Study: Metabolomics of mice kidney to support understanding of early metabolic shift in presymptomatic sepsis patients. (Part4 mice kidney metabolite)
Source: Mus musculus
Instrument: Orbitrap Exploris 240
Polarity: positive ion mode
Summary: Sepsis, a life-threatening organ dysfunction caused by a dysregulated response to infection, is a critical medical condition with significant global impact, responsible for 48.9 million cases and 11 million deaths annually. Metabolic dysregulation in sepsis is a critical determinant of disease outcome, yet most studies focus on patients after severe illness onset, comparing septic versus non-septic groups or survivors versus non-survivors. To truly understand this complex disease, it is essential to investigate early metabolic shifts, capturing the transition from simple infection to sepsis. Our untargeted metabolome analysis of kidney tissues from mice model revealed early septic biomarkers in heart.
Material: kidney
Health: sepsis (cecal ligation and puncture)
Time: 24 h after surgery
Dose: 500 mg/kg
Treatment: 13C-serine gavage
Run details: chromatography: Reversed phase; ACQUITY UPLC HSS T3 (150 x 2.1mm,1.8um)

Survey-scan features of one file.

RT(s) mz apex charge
414 389.219 5.2e5 -
414 411.201 4.7e5 -
414 472.256 4.3e5 -
414 359.229 4.3e5 -
414 140.107 3.4e5 -
414 407.229 3.2e5 -
414 779.872 2.8e5 -
414 762.943 2.6e5 -
414 449.288 1.8e5 -
414 583.324 1.7e5 -
415 331.163 9.0e5 1
415 530.355 8.6e5 -
415 415.304 8.1e5 1
415 756.398 6.7e5 2
415 173.081 5.8e5 -
415 696.438 5.8e5 -
415 348.723 5.3e5 -
415 456.282 5.0e5 -
415 489.330 4.5e5 -
415 837.094 4.4e5 -
415 357.236 3.8e5 -
415 599.354 3.2e5 -
415 185.165 2.4e5 -
415 128.107 1.7e5 -
415 237.170 1.5e5 -
416 784.754 9.3e5 3
416 650.349 8.1e5 -
416 283.142 6.5e5 -
416 511.347 6.4e5 -
416 628.367 5.5e5 -
416 72.081 5.3e5 -
416 619.330 4.5e5 -
416 234.134 4.3e5 -
416 213.160 4.2e5 -
416 578.375 2.2e5 -
416 656.353 2.0e5 -
416 703.587 1.6e5 -
416 374.229 1.6e5 -
416 572.330 3.8e5 -
416 934.513 2.5e5 -
416 431.250 2.4e5 -
416 360.213 2.3e5 -
416 753.907 2.2e5 -
416 766.677 2.1e5 -
417 276.181 1.0e6 -
417 343.165 5.5e5 -
417 435.260 4.8e5 -
417 498.804 4.5e5 2
417 227.175 4.1e5 -
417 766.926 3.9e5 2
417 548.317 3.9e5 -
417 740.747 3.3e5 -
417 767.176 3.2e5 -
417 370.736 3.0e5 -
417 740.466 2.8e5 -
417 87.044 2.6e5 -
417 272.197 2.0e5 -
418 379.249 5.0e5 -
418 544.346 4.3e5 -
418 294.179 4.2e5 -
418 394.234 2.5e5 -
418 663.358 2.5e5 -
418 626.346 2.3e5 -
418 416.216 2.2e5 -
418 547.338 1.9e5 -
418 180.102 6.3e5 -
418 473.237 5.0e5 -
418 451.255 4.7e5 -
418 453.344 3.9e5 -
418 626.596 3.3e5 -
418 933.525 3.1e5 -
418 380.218 3.0e5 -
418 115.075 2.6e5 -
419 301.152 1.4e6 1
419 536.338 1.4e6 2
419 437.274 1.0e6 1
419 401.262 8.1e5 -
419 459.222 5.0e5 -
419 933.465 4.7e5 -
419 933.346 4.6e5 -
419 719.426 4.5e5 -
419 933.406 3.8e5 -
419 437.241 3.6e5 -
419 346.234 3.2e5 -
419 933.638 3.1e5 1
419 933.171 3.0e5 -
419 933.584 3.0e5 -
419 933.290 2.9e5 -
419 589.982 2.6e5 3
419 408.250 2.4e5 -
419 833.971 2.2e5 -
419 734.911 1.9e5 2
419 368.216 1.8e5 -
419 500.262 1.5e5 -
419 366.203 1.5e5 -
420 763.327 9.1e5 -
420 826.853 7.9e5 -
420 763.172 7.0e5 1
420 826.685 6.1e5 3
420 354.200 3.3e5 -
420 537.840 3.2e5 2
420 332.218 2.6e5 -
420 611.139 2.1e5 -
420 881.606 1.5e5 -
420 344.255 1.2e6 1
420 320.207 1.1e6 -
420 826.935 8.2e5 -
420 763.480 7.1e5 -
420 826.769 6.6e5 3
420 763.250 5.9e5 -
420 763.556 5.3e5 -
420 366.237 5.2e5 -
420 352.166 5.1e5 -
420 324.190 4.3e5 -
420 902.111 4.2e5 -
420 763.712 3.4e5 -
420 901.929 3.3e5 -
420 760.622 3.0e5 -
420 902.021 2.1e5 -
420 724.400 1.8e5 -
420 557.283 1.8e5 2
420 514.372 1.7e5 -
421 423.275 8.2e5 2
421 113.060 7.8e5 -
421 626.949 6.9e5 1
421 627.751 6.2e5 -
421 340.163 6.1e5 -
421 299.110 5.5e5 -
421 522.792 4.1e5 -
421 219.123 3.4e5 -
421 197.078 3.1e5 -
421 317.125 2.7e5 -
421 522.960 2.5e5 -
421 195.099 2.4e5 -
421 727.750 2.3e5 3
421 789.425 1.7e5 -
421 648.369 1.7e5 -
422 783.936 1.4e6 -
422 783.685 1.4e6 2
422 627.150 1.2e6 -
422 627.350 9.9e5 -
422 627.551 7.2e5 -
422 783.435 7.1e5 1
422 570.847 6.4e5 2
422 390.740 5.1e5 -
422 227.212 5.0e5 -
422 585.373 4.7e5 -
422 429.211 2.7e5 -
422 116.107 1.8e5 -
422 747.222 1.7e5 -
422 801.407 1.5e5 -
422 299.140 1.5e6 -
422 787.440 1.4e6 1
422 529.330 1.3e6 2
422 630.153 1.3e6 -
422 445.288 9.4e5 2
422 629.752 8.2e5 1
422 364.223 4.4e5 -
422 212.176 2.8e5 -
422 386.205 2.6e5 -
422 778.767 2.6e5 -
422 447.263 1.6e5 -
423 203.121 1.5e6 -
423 629.953 1.3e6 1
423 787.189 1.3e6 2
423 630.354 9.0e5 -
423 786.938 8.2e5 1
423 111.117 6.6e5 -
423 187.090 5.4e5 -
423 630.554 5.0e5 -
423 69.070 4.5e5 -
423 525.129 3.5e5 3
423 441.308 2.8e5 -
423 169.120 2.5e5 -
423 524.961 2.3e5 3
423 99.044 1.5e5 -
424 342.239 8.3e5 -
424 213.110 3.0e5 -
424 378.239 2.4e5 -
424 158.117 2.1e5 -
424 512.346 1.5e5 -
424 467.302 8.5e5 2
424 325.222 7.7e5 1
424 819.454 4.0e5 -
424 453.344 3.7e5 -
424 683.047 3.5e5 3
424 819.252 2.4e5 -
424 486.272 1.8e5 -
424 673.231 1.4e5 -
425 376.224 8.3e5 -
425 721.233 5.7e5 -
425 683.214 4.7e5 -
425 819.656 4.4e5 -
425 721.066 4.1e5 3
425 721.567 3.7e5 -
425 819.857 3.7e5 -
425 865.077 3.4e5 -
425 865.278 3.3e5 -
425 820.056 2.7e5 -
425 720.898 2.2e5 -
